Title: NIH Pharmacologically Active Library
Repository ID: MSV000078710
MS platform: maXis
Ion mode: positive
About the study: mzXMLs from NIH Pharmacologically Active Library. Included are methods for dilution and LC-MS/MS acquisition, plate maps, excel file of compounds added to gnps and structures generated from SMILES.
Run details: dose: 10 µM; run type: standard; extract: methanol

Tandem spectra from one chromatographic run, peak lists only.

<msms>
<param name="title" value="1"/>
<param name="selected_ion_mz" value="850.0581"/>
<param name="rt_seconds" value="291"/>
<mz_values>107.9702 175.9843 183.0882 184.9972 223.1030 234.8963 288.0244 319.9413 325.8458 339.1166 355.9602 373.1006 396.9157 499.1699 503.0326 506.7489 522.8198 552.8090 611.7320 614.7681 616.7139 618.9747 669.7388 675.6752 676.0016 681.7416 704.9042 722.0647 758.8897 790.9726 808.0029 808.0804 808.1426 809.0092 809.9938 834.5683</mz_values>
<intensity_values>64 34 54 40 29 12 30 38 46 30 48 28 60 39 13 45 23 21 40 24 32 31 45 37 33 38 29 21 35 36 100 21 43 19 33 24</intensity_values>
</msms>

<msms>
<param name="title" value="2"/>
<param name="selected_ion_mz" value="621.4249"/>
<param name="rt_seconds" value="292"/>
<mz_values>51.0388 102.0883 129.9836 219.9484 240.8731 272.1217 282.1038 297.9102 308.8644 311.7041 319.8953 338.9007 344.9583 350.8758 357.1406 381.2372 393.1620 394.9122 396.1789 406.1525 413.2709 419.8270 435.3168 447.3330 485.0424 535.1243 544.8225 563.3506 573.0428 578.3004 589.3610 599.8047 601.8391 617.2829 618.0001 619.3665</mz_values>
<intensity_values>85 64 83 74 58 79 68 49 85 57 68 60 75 77 58 83 94 64 60 49 72 83 100 57 60 72 60 79 68 60 75 47 60 62 72 58</intensity_values>
</msms>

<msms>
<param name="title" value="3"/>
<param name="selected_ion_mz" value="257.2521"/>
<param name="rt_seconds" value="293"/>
<mz_values>77.9848 121.1028 171.1052 172.1116 183.1072 184.0835 199.0888 225.1144</mz_values>
<intensity_values>38 58 100 29 29 46 34 39</intensity_values>
</msms>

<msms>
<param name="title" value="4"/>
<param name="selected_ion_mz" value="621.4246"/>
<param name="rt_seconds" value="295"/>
<mz_values>175.0931 197.9026 203.0510 213.1160 220.7608 221.9571 276.2741 306.1176 310.8437 367.9137 376.8777 378.9399 383.8529 420.1572 429.2646 432.7790 434.8760 438.8159 442.9238 491.8733 496.7053 499.0189 504.3192 509.5622 516.3326 546.4075 563.3882 565.6627 566.4061 573.1475 588.9405 593.3101 603.3436 606.6039 616.1607 621.4188</mz_values>
<intensity_values>3 2 2 2 2 2 2 2 2 2 2 2 2 2 2 2 2 2 3 2 2 3 2 2 2 2 2 2 2 2 2 2 2 2 2 100</intensity_values>
</msms>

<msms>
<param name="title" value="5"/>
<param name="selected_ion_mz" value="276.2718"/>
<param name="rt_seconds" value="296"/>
<mz_values>46.9631 59.0225 79.0570 84.0823 90.9078 94.0716 95.0867 97.0994 98.0986 107.0857 109.1041 109.1230 121.1014 125.0215 141.0088 147.1167 149.0956 149.1322 150.1033 152.1144 159.1957 175.0429 180.9187 188.8830 189.1292 194.1913 200.1122 215.0553 216.0546 219.8951 230.1015 233.8177 234.9543 236.8985 243.9312 276.2682</mz_values>
<intensity_values>9 11 13 10 9 11 40 9 28 18 10 11 43 11 9 9 9 10 10 10 9 10 11 9 10 9 11 10 10 9 9 11 19 11 9 100</intensity_values>
</msms>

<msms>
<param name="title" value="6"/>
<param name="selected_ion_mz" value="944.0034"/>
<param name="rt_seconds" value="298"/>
<mz_values>75.9315 107.9680 182.1844 218.9516 241.0735 273.1335 277.7811 278.2800 279.2879 280.2745 281.3284 399.2743 401.1576 418.0869 418.3107 429.9594 509.1259 530.3093 543.6794 546.2674 554.2368 557.0234 621.6709 628.6976 647.7786 653.3831 654.9814 703.5991 721.4225 755.7399 757.7218 759.8544 775.8202 896.6507 925.8790 944.0162</mz_values>
<intensity_values>26 20 22 29 12 22 13 100 21 20 15 21 16 27 14 19 22 25 17 14 25 12 12 12 19 21 12 26 13 13 27 23 14 14 15 41</intensity_values>
</msms>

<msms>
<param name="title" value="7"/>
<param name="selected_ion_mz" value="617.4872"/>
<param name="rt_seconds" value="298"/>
<mz_values>69.0369 100.1170 124.8546 150.1447 153.8449 163.1499 176.1743 182.1834 192.1740 196.2066 202.1104 214.0261 218.7602 228.9616 264.8945 276.0688 276.1118 276.2696 277.2684 278.2820 279.2830 294.8876 314.8741 315.8319 317.8619 329.1881 338.1846 339.1714 340.2060 341.2160 342.2007 358.2112 360.2120 615.3353 615.4650 617.4813</mz_values>
<intensity_values>9 9 9 8 13 10 9 15 11 8 8 8 10 11 14 9 9 100 30 63 12 8 8 11 10 11 18 9 42 8 19 44 14 8 48 38</intensity_values>
</msms>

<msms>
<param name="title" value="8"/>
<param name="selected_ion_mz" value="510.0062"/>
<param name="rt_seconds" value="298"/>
<mz_values>165.1644 182.1897 196.9321 215.8468 224.9797 230.2523 268.8774 278.2816 280.8079 287.8587 292.1564 295.1543 307.2570 324.2130 341.2381 345.1168 345.8974 364.0563 368.6886 371.7983 373.1465 461.1775</mz_values>
<intensity_values>24 24 28 20 19 13 30 100 17 9 20 20 22 19 44 23 13 12 27 18 13 18</intensity_values>
</msms>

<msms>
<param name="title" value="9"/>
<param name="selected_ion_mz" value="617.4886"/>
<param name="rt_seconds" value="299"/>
<mz_values>71.9376 95.0877 109.1022 135.1205 148.0087 151.1438 153.1027 157.2030 182.1859 193.1436 196.2066 216.9829 225.9420 253.1936 256.1125 257.2188 259.1535 267.7592 274.1187 276.2685 277.2703 278.2832 279.2844 338.1873 340.2025 341.2050 342.2026 356.2040 357.9329 358.2142 359.2222 360.2075 465.8910 586.3683 615.4619 617.4860</mz_values>
<intensity_values>6 6 6 6 7 6 6 8 9 7 15 6 7 7 6 7 6 6 6 94 23 100 24 9 18 12 16 8 6 24 16 10 7 6 6 22</intensity_values>
</msms>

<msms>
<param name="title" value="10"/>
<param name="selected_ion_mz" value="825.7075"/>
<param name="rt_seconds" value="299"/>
<mz_values>84.0312 125.9221 126.8350 178.2276 187.1145 207.1667 217.7517 223.9480 242.8227 248.1362 268.1241 272.9789 275.8406 277.7081 278.2838 278.3291 278.7272 279.0463 279.2853 296.1981 384.8358 390.1483 400.8626 404.7892 419.1008 444.1347 511.1713 553.0941 565.8231 570.9619 644.0659 647.2722 650.1718 693.0488 777.3565 806.5361</mz_values>
<intensity_values>7 7 7 5 6 9 7 8 4 7 5 10 5 6 100 7 4 5 20 7 5 6 5 5 5 6 6 8 5 7 4 4 7 5 4 4</intensity_values>
</msms>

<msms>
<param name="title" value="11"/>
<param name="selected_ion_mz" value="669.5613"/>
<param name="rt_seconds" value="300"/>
<mz_values>93.0647 127.8682 128.9597 132.9958 148.0886 200.1346 237.0393 278.2824 279.2860 280.2878 283.0000 298.8621 301.8630 309.3713 310.7802 313.8507 320.8103 363.1227 367.8789 373.0158 391.1829 403.1652 408.1196 457.1601 540.2045 566.9030 665.4495</mz_values>
<intensity_values>5 9 9 8 10 11 8 100 28 10 9 7 9 7 7 8 4 7 7 8 5 8 10 10 10 8 8</intensity_values>
</msms>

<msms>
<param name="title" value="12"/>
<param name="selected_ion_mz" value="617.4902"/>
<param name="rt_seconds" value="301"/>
<mz_values>136.1381 139.9354 175.1641 203.0793 254.0939 255.9978 275.7911 276.2681 276.3007 277.2761 278.2825 279.2930 313.1425 317.1456 336.1907 337.1877 338.1868 339.1980 340.2076 341.2455 341.6501 342.2054 351.0991 356.2032 358.2146 359.2136 360.2211 361.2111 361.4295 417.0905 439.1492 474.3838 485.9539 486.5640 555.1182 617.4834</mz_values>
<intensity_values>7 11 8 10 8 7 7 100 9 20 8 14 7 7 7 7 12 7 11 8 8 10 7 15 29 7 9 7 7 7 8 8 9 9 7 17</intensity_values>
</msms>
